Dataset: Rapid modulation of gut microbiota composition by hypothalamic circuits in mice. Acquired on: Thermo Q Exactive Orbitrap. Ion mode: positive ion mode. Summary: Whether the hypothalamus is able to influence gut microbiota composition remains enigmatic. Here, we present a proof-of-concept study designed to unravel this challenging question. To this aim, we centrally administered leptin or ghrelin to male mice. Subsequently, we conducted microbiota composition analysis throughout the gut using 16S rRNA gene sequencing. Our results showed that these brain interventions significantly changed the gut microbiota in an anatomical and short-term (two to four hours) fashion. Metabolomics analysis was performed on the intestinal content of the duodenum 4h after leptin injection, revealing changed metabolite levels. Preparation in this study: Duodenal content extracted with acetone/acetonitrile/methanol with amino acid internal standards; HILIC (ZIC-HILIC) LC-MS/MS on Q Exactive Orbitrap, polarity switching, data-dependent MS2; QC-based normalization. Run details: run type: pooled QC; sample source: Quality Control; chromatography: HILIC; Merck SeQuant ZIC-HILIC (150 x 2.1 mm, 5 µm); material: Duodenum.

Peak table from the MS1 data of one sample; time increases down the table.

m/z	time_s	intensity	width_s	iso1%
105.0709	704	2.8e5	16	-
64.0192	704	2.0e5	16	-
147.0843	704	9.1e4	26	-
132.1129	704	6.9e4	22	-
178.9927	704	6.7e4	29	-
174.9378	704	5.1e4	19	-
115.0727	704	4.8e4	61	-
231.1702	707	1.5e6	13	12
230.0957	707	8.7e5	13	-
252.0775	707	4.7e5	13	-
146.1652	707	2.4e5	61	-
217.1046	707	1.2e5	35	-
81.0421	707	1.1e5	35	-
175.9542	707	9.1e4	22	-
146.0601	707	6.4e4	29	-
121.9744	707	5.2e4	16	-
259.0275	710	1.4e6	13	-
83.0580	710	3.7e5	45	-
169.0584	710	3.7e5	10	-
114.0621	710	3.0e5	32	-
83.0397	710	1.8e5	35	-
325.0427	710	1.3e5	16	-
98.0601	710	1.2e5	128	-
347.0246	710	1.1e5	16	-
171.0764	710	1.1e5	13	-
342.0692	710	9.8e4	13	-
105.0730	710	9.2e4	19	-
185.1284	710	7.9e4	61	-
76.0413	714	2.4e5	16	-
76.0215	714	1.3e5	13	-
137.0514	714	1.1e5	74	-
76.0566	714	1.0e5	19	-
377.3239	714	8.9e4	96	-
105.1103	714	7.4e4	48	-
117.0659	717	1.3e6	16	-
100.0757	717	1.1e6	16	-
77.0364	717	1.8e5	19	-
236.1492	717	1.3e5	13	-
135.0916	717	9.2e4	77	-
324.2893	717	6.5e4	90	-
300.2895	717	4.2e4	90	-
79.9898	720	1.2e6	45	-
177.0247	720	1.2e6	10	-
150.0138	720	9.6e5	10	-
191.1026	720	5.1e5	13	-
166.0533	720	4.9e5	13	-
66.0340	720	2.4e5	16	-
218.0011	720	1.7e5	10	-
81.9880	720	1.2e5	58	-
123.0917	720	8.5e4	51	-
122.0271	720	6.2e4	112	-
333.1765	720	6.1e4	13	-
115.0502	720	4.2e4	87	-
184.1081	720	3.0e4	32	-
122.0844	723	1.4e6	39	-
74.0965	723	1.3e6	38	-
141.1135	723	1.3e6	19	-
88.0393	723	4.9e5	45	-
203.1027	723	3.5e5	10	-
60.0447	723	3.2e5	35	-
173.0210	723	3.1e5	16	-
367.1432	723	2.2e5	13	-
116.0342	723	2.2e5	10	-
87.0553	723	1.8e5	13	-
120.1019	723	1.5e5	55	-
160.1332	723	6.8e4	83	-
190.0475	723	6.6e4	13	-
327.1657	723	4.7e4	16	-
204.1231	723	3.7e4	77	-
80.0326	723	2.7e4	35	-
62.0603	726	1.0e6	29	-
216.9849	726	1.8e5	16	-
139.0552	729	3.3e5	16	-
178.0087	729	2.8e5	16	-
245.9959	729	4.3e4	13	-
221.1131	733	2.5e5	13	-
244.1291	733	2.0e5	13	-
568.2910	733	1.7e5	13	-
114.0624	736	3.4e5	64	-
294.9386	736	3.7e4	13	-
72.0809	739	8.0e5	77	5
134.0812	739	2.8e5	22	-
144.1020	739	2.6e5	90	-
190.1073	739	1.2e5	13	-
152.0221	739	1.1e5	58	-
180.1019	739	1.0e5	80	-
123.0995	739	7.5e4	96	-
118.0819	739	4.7e4	42	-
243.9415	739	4.6e4	16	-
355.3396	739	4.1e4	58	-
208.1191	739	4.1e4	13	-
200.1030	739	4.0e4	45	-
127.1229	739	3.9e4	51	-
158.1540	739	3.3e4	45	-
147.0917	739	3.0e4	29	-
100.0757	742	1.4e6	29	-
123.0553	742	9.7e5	55	-
82.0481	742	9.2e5	90	-
170.0924	742	6.7e5	42	9
94.0526	742	5.6e5	340	9
114.0703	742	4.4e5	39	-
319.1609	742	4.0e5	13	-
204.0979	742	3.8e5	10	-
60.0811	742	2.9e5	160	-
66.0340	742	2.6e5	462	-
437.1334	742	2.2e5	13	-
249.1076	742	1.8e5	19	-
485.3586	742	1.2e5	13	-
132.1072	742	1.1e5	45	-
84.0444	742	1.1e5	250	-
243.1827	742	1.1e5	13	-
407.2650	742	1.0e5	16	-
118.0906	742	6.1e4	64	-
388.2537	742	5.6e4	87	-
269.1072	742	5.1e4	116	-
166.0976	742	4.7e4	87	-
175.1106	742	4.5e4	42	-
409.3136	742	4.3e4	80	-
782.5674	742	4.2e4	93	-
183.9887	742	4.2e4	32	-
182.0924	742	4.1e4	19	-
406.2951	742	3.6e4	32	-
199.1805	742	3.5e4	32	-
98.0713	742	3.2e4	48	-
85.0607	742	3.2e4	29	-
223.9883	742	3.1e4	19	-
107.9669	746	2.4e5	29	-
205.0819	746	2.2e5	10	-
247.1650	746	1.8e5	16	-
173.0784	746	1.6e5	122	-
148.9935	746	1.1e5	23	-
425.2501	746	6.8e4	16	-
209.9460	746	6.8e4	29	-
81.0252	746	6.5e4	276	-
432.2797	746	4.6e4	87	-
162.0584	746	4.3e4	35	-
373.3138	746	4.1e4	64	-
164.1070	746	3.9e4	16	-
142.0975	746	3.7e4	29	-
159.1240	746	3.7e4	74	-
172.1080	746	3.6e4	26	-
438.3210	746	2.9e4	74	-
177.0870	749	1.2e6	16	5
291.1631	749	1.4e5	13	-
435.2710	749	7.1e4	19	-
229.1181	749	5.6e4	19	-
170.0812	749	5.0e4	87	-
202.1551	749	3.0e4	29	-
114.0621	752	4.5e5	52	-
522.2031	752	2.5e5	13	-
83.0813	752	1.5e5	90	-
230.1133	752	6.7e4	26	-
302.0631	752	6.0e4	19	-
152.1071	752	4.4e4	83	-
81.0648	752	4.4e4	45	-
216.1957	752	3.8e4	39	-
137.0458	755	1.3e6	100	-
126.0550	755	4.8e5	160	-
121.0648	755	4.4e5	112	-
640.4389	755	3.3e5	13	-
401.2869	755	3.1e5	16	20
203.1390	755	2.8e5	61	-
189.1233	755	2.7e5	39	-
113.0710	755	2.4e5	35	-
121.0761	755	1.5e5	13	-
229.1546	755	1.5e5	61	-
175.1073	755	1.4e5	16	-
204.0867	755	1.3e5	16	-
141.0659	755	1.2e5	71	-
192.1019	755	1.0e5	19	-
181.0719	755	6.9e4	61	-
152.0585	755	6.2e4	100	-
213.1232	755	6.1e4	52	-
128.1433	755	5.6e4	32	-
185.0921	755	5.0e4	52	-
175.1164	755	4.9e4	39	-
348.3104	755	4.9e4	80	-
154.0862	755	4.8e4	90	-
228.1957	755	4.8e4	93	-
186.0761	755	4.6e4	51	-
179.1179	755	4.4e4	58	-
158.0811	755	4.4e4	84	-
114.0758	755	4.4e4	32	-
127.0503	755	4.2e4	77	-
146.0965	755	4.0e4	93	-
292.2268	755	3.5e4	19	-
170.1175	755	3.3e4	68	-
202.1801	755	3.1e4	39	-
88.0757	759	8.1e5	61	-
75.0572	759	2.3e5	13	-
75.0635	759	1.9e5	13	-
179.1036	759	1.0e5	39	-
112.0758	759	8.9e4	170	-
114.1276	759	8.7e4	16	-
156.0767	759	8.0e4	77	-
126.1278	759	5.4e4	87	-
103.0543	759	4.6e4	77	-
137.1073	759	4.2e4	45	-
426.3208	762	4.3e4	39	-
182.0304	762	3.3e4	52	-
